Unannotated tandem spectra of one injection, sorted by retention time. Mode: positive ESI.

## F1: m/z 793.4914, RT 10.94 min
87.0453:17 109.0985:16 164.0120:30 165.0148:18 184.0743:19 196.1374:14 198.0154:21 226.0420:15 255.1604:17 260.1668:100 261.1682:24 262.1677:16 380.2474:19 485.3091:14 507.2770:15 553.3832:26 578.5868:15 581.0129:18 616.5425:19 624.3558:13 679.4469:16 722.5441:18 723.5529:17 726.5430:14 728.3497:14 739.4916:14 791.5966:14 793.4894:58

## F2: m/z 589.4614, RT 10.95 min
155.1395:9 178.1275:11 195.0087:19 200.1695:9 264.2773:11 295.1882:9 309.3305:15 310.3214:18 313.2007:10 327.3334:14 337.3604:12 355.3643:10 397.3079:11 403.2375:10 431.4157:11 469.3622:10 472.3298:9 513.3527:9 569.0255:9 571.5176:12 574.5440:10 575.8598:13 584.6849:12 586.5432:9 586.5929:18 587.2785:10 587.4664:14 587.5475:100

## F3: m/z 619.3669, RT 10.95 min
81.0730:38 87.0481:35 139.1466:30 149.9690:33 157.1440:34 257.0946:28 264.2698:76 265.2660:49 291.1821:33 308.1589:30 311.9426:29 313.1822:73 347.1756:31 405.3879:29 409.0221:30 415.9598:43 431.9278:29 441.4068:36 475.9932:44 478.9802:39 540.0036:29 541.0135:31 553.4017:73 558.0529:31 573.3472:42 617.5203:40 617.5861:44 619.3683:100

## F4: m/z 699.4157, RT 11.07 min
109.1067:13 153.1305:11 156.1412:9 168.1111:13 175.0289:12 184.0740:30 215.1716:9 233.1803:10 264.2670:9 300.8776:10 328.3120:11 329.1878:9 412.9911:10 511.3948:13 520.5110:9 522.5129:9 559.2845:9 577.5060:10 605.5323:11 605.6037:14 605.6428:8 641.5887:9 643.5256:10 678.0841:8 678.6226:9 696.6736:11 697.6499:8 699.4136:100

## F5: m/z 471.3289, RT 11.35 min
60.0707:8 110.0575:12 173.0984:12 184.8900:16 216.9215:12 217.1323:15 217.1880:12 236.1611:12 242.2236:14 243.2828:10 244.2045:15 279.0649:11 283.1275:10 287.0915:10 299.2725:10 317.7970:12 319.7917:12 336.9872:10 351.1975:10 363.1663:14 373.8737:13 381.1773:10 426.3018:8 427.2997:12 450.3292:10 456.3646:14 469.3824:11 471.3257:100

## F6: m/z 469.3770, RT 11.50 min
80.9515:74 90.9786:69 133.0844:64 158.9128:56 175.1365:51 191.1166:95 241.1636:56 245.1156:51 249.1498:57 258.9747:62 261.1096:56 280.8577:64 287.1776:88 318.7900:51 336.7939:58 353.2643:45 361.0972:34 371.1574:44 377.7890:69 383.1086:39 398.2425:51 400.7973:60 415.0129:56 424.3300:66 466.3899:44 467.5411:82 469.3807:100

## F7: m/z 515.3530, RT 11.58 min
46.0748:12 189.1654:11 193.1339:15 210.1194:10 222.1260:10 249.7971:9 256.2823:12 277.8116:11 283.2619:31 329.2493:8 343.8204:7 363.7923:12 408.7806:7 411.2601:9 415.7956:9 426.7994:8 428.3202:7 469.3145:8 473.2588:8 486.4656:10 490.5295:8 492.9407:10 495.2428:12 499.3076:8 512.3799:9 513.3839:10 513.4965:9 515.3545:100

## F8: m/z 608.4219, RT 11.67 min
87.0445:10 99.0849:9 197.0714:10 200.9581:8 203.1261:12 215.1459:15 225.8810:12 233.1779:9 235.1337:9 252.9745:11 300.3200:10 311.2061:9 327.2548:10 336.3648:9 371.2469:10 413.0730:12 449.4540:9 535.3605:12 545.5410:8 551.3134:10 581.4265:11 602.0394:8 605.3264:8 605.4105:11 605.4459:8 606.3588:9 606.4273:19 608.4231:100

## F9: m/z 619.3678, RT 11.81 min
125.9914:16 215.1423:20 239.0969:15 246.0067:17 248.9367:16 249.1940:16 264.2783:18 283.2582:29 288.9709:14 333.9620:15 351.9638:13 353.9599:20 385.2480:16 422.2609:18 463.2233:15 497.0311:20 515.3445:15 516.3422:16 531.3008:14 545.3815:14 558.0626:14 559.5225:17 563.4807:16 571.6022:18 579.5043:15 583.5212:15 617.5756:17 619.3675:100

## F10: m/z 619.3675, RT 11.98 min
78.9570:16 80.9513:17 97.1021:13 117.1374:19 123.9946:11 190.0442:15 198.8637:16 215.1658:15 262.1164:15 263.2665:12 264.2835:12 282.2724:13 292.2279:11 377.2682:17 393.9777:13 409.3555:11 413.9811:12 415.9698:11 503.5540:11 537.5878:13 540.0122:11 557.9924:11 559.5198:12 579.0120:12 616.5772:12 616.9073:11 617.3864:11 619.3681:100

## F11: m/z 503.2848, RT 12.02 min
130.1610:14 163.0823:13 183.8690:8 218.9144:8 225.0657:12 241.1054:14 282.8104:9 283.1482:10 293.1016:9 323.1675:11 328.2690:8 336.0981:8 343.1425:8 348.8033:15 349.1932:9 350.1038:11 399.2296:13 401.2399:11 411.2763:9 415.2365:10 433.3333:11 435.2803:14 437.2318:12 457.2800:15 458.2612:13 501.3397:11 501.3904:18 503.2811:100

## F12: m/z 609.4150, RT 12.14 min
100.0823:14 124.0831:15 178.1351:19 208.8876:10 216.9252:13 241.2131:13 283.2849:13 294.2526:11 297.2849:16 328.3513:10 342.9617:11 346.7898:12 370.3003:15 373.2438:11 388.7085:16 443.3416:14 445.0803:11 448.9932:12 472.9598:11 505.4600:11 564.5427:11 570.9559:11 591.5873:11 592.5011:13 592.5786:15 595.4661:11 606.3176:12 609.4166:100

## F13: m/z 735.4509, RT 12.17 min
140.9579:12 167.9798:16 175.0711:15 184.0722:21 185.0731:23 196.8618:16 200.9549:24 216.9278:18 226.9454:11 236.9933:15 244.1616:19 260.1634:14 330.9287:9 332.8336:13 506.4176:16 533.3240:10 538.3903:13 592.5359:11 597.5060:14 619.6409:13 620.5418:12 665.5081:13 691.1759:12 693.2103:12 724.3207:11 732.7498:16 733.4871:15 735.4519:100

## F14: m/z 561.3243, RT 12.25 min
80.9511:13 90.9767:9 123.1260:10 125.0347:15 198.8656:10 201.1150:8 208.1383:8 244.1951:12 282.2788:14 286.8119:9 288.1635:10 307.3106:9 310.3043:12 315.0142:8 331.3331:8 348.3348:11 357.1455:10 364.9792:8 444.9751:13 469.3394:11 503.2765:9 504.0260:8 515.3324:11 520.5328:11 556.1711:11 559.3810:100 559.5154:56 561.3190:75

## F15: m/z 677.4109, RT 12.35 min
111.1217:17 197.1881:14 216.9159:33 235.2398:16 239.2354:19 255.2299:11 264.2769:16 281.2413:12 284.8128:14 285.1719:20 329.1517:16 331.0153:16 342.1893:13 342.8625:14 411.3244:19 439.1997:15 495.3000:13 555.5909:12 594.0170:12 614.4951:11 615.5846:13 619.3980:12 620.3779:13 620.5215:14 631.4182:12 658.5364:13 663.4682:12 677.4103:100

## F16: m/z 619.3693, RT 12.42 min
97.0982:21 99.0846:16 133.9712:14 145.0799:18 206.0875:16 206.8930:15 226.9572:15 242.2858:16 264.2741:14 282.2811:13 291.9421:13 334.7072:13 338.3465:17 394.3492:13 415.9616:13 438.0715:13 455.9832:13 468.8278:24 470.3182:15 480.9393:15 539.3220:14 540.0081:26 551.9898:13 558.0044:16 561.5009:15 617.3220:13 617.4617:14 619.3665:100

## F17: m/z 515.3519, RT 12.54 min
102.0926:14 175.0597:10 179.1494:15 206.1950:10 231.0946:16 252.8779:9 253.1055:10 260.2390:11 267.2279:11 283.2590:17 284.2583:8 368.9919:14 369.3433:15 385.4103:12 399.1581:9 413.9270:12 426.8055:11 444.3368:12 452.9893:11 455.3277:10 470.3174:13 475.0615:13 512.5146:17 513.3003:9 513.3318:10 513.4850:13 513.5345:13 515.3516:100

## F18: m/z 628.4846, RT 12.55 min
100.0820:10 196.8552:7 201.0017:9 233.0761:6 264.2661:7 265.1911:7 306.1853:11 311.2917:9 312.2815:10 316.1469:7 318.2179:12 338.3048:7 351.3095:6 389.3579:10 414.4368:7 418.2454:9 492.9780:7 552.3742:10 560.4991:100 560.5839:12 561.4991:33 561.5785:7 561.8517:7 562.4931:12 623.4388:7 625.9030:11 626.3457:7 626.8931:7

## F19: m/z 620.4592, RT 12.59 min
80.9476:19 135.0016:21 156.0666:22 211.2068:26 233.0072:18 236.8430:25 250.2463:19 264.2735:22 282.2822:26 379.3867:27 395.3364:19 395.9855:23 402.8577:19 475.9889:24 476.9976:22 491.5950:17 556.9924:19 557.5602:20 558.0446:21 559.0116:18 559.3782:24 560.5043:100 561.4973:32 595.4031:21 603.4333:23 616.6057:21 617.5810:23 618.6315:20

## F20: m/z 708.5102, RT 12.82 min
167.9798:12 353.1418:9 411.3409:10 439.2068:13 440.2004:12 465.0310:12 467.0007:13 495.2682:63 496.2735:10 497.2976:13 537.3934:11 551.3271:91 552.3297:41 553.3355:11 571.4651:13 607.3895:100 608.3943:33 609.1252:10 609.3998:12 611.7835:10 663.4586:64 663.5637:13 664.4572:29 664.5341:10 665.4648:17 705.3054:11 705.4655:11 706.5571:10

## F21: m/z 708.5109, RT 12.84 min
184.0828:7 269.2443:5 374.2933:6 408.3506:6 417.7311:6 495.2643:44 496.2643:17 497.2725:10 502.1587:6 537.3827:5 551.3282:76 552.3334:30 553.3319:9 560.7244:5 607.3909:100 608.3928:37 609.3948:17 611.6110:6 639.4936:5 640.5117:6 641.4830:5 654.5789:6 663.4515:54 664.4579:27 705.4360:7 705.5742:5 706.5567:6 708.5076:6

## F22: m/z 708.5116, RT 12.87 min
234.1771:5 383.1365:4 439.2034:13 484.2889:4 495.2667:45 496.2720:13 497.2672:4 499.0988:5 551.3296:100 551.4653:5 552.3288:22 553.3373:7 554.3642:5 605.6332:5 607.3901:67 607.4626:6 608.3948:52 609.4013:15 621.2994:5 663.4551:46 663.5126:7 663.5657:5 664.4564:25 665.4611:14 669.4469:4 670.4039:4 695.0168:4 705.4509:6

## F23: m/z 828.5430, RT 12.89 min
86.0217:11 123.0776:6 124.0877:14 125.0860:8 131.0309:8 145.1420:8 148.0833:8 163.0939:16 164.0928:7 165.1104:8 166.0978:100 167.1016:7 167.1202:8 168.1018:7 184.0710:7 272.9261:6 551.3256:6 556.1436:6 558.3584:7 619.6153:7 660.5984:6 663.4523:6 685.4438:7 686.4157:6 810.6740:6 811.5436:6 823.5554:8 826.0159:7

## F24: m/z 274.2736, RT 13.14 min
107.0565:13 133.0821:9 136.1147:10 146.0624:22 147.0674:30 148.0880:10 149.0917:11 161.0449:11 162.1011:13 163.0871:12 168.0568:14 175.0630:100 175.0918:11 176.0683:13 182.1288:17 186.0563:11 187.0576:10 188.0691:77 202.0872:23 203.0876:11 215.0897:10 216.1010:11 246.1094:10 246.8615:9 256.2628:13 272.1646:9 272.1990:11 274.2726:10

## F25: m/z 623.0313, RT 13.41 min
123.0136:20 125.1325:22 125.9923:21 170.9657:21 250.9037:22 268.9895:23 285.9172:25 310.0068:19 320.7023:22 381.8024:20 392.9612:19 395.9648:19 413.9756:31 415.9650:36 446.7423:19 448.2772:22 453.3376:19 455.9855:33 457.9893:25 475.9853:47 477.9905:30 506.6536:24 540.0047:100 558.0253:59 560.7467:19 561.8440:20 570.0866:21 623.0321:75

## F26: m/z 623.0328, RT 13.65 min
129.1039:10 148.0759:9 186.9842:9 254.1289:11 274.9252:9 311.9559:11 312.9342:10 331.9510:9 348.4018:9 349.9636:9 352.9492:16 353.9565:14 393.9700:30 411.9782:14 416.9767:10 455.9828:17 475.9907:24 476.0881:10 477.9857:28 478.0963:9 482.9462:9 489.0769:9 501.5435:9 540.0057:68 541.0080:10 558.0084:22 559.0157:13 623.0297:100

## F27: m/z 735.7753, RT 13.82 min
115.0412:11 239.0262:10 374.6931:8 378.8525:8 462.8766:8 480.7995:10 480.8518:10 507.8134:9 526.7240:13 530.7372:9 544.7780:7 554.2325:9 562.0328:7 576.7940:6 580.8112:6 589.7656:10 606.2295:6 606.7729:7 607.2921:8 622.0322:6 623.0143:7 624.7371:7 630.7286:7 644.0101:100 645.0123:32 645.7286:5 646.0251:14 647.0325:10

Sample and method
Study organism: Homo sapiens
Mass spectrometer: maXis
Preparation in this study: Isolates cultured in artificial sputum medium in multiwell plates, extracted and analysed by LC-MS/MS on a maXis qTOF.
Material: culture
Medium: artificial sputum medium
Project: CF Strains ASM Media
Repository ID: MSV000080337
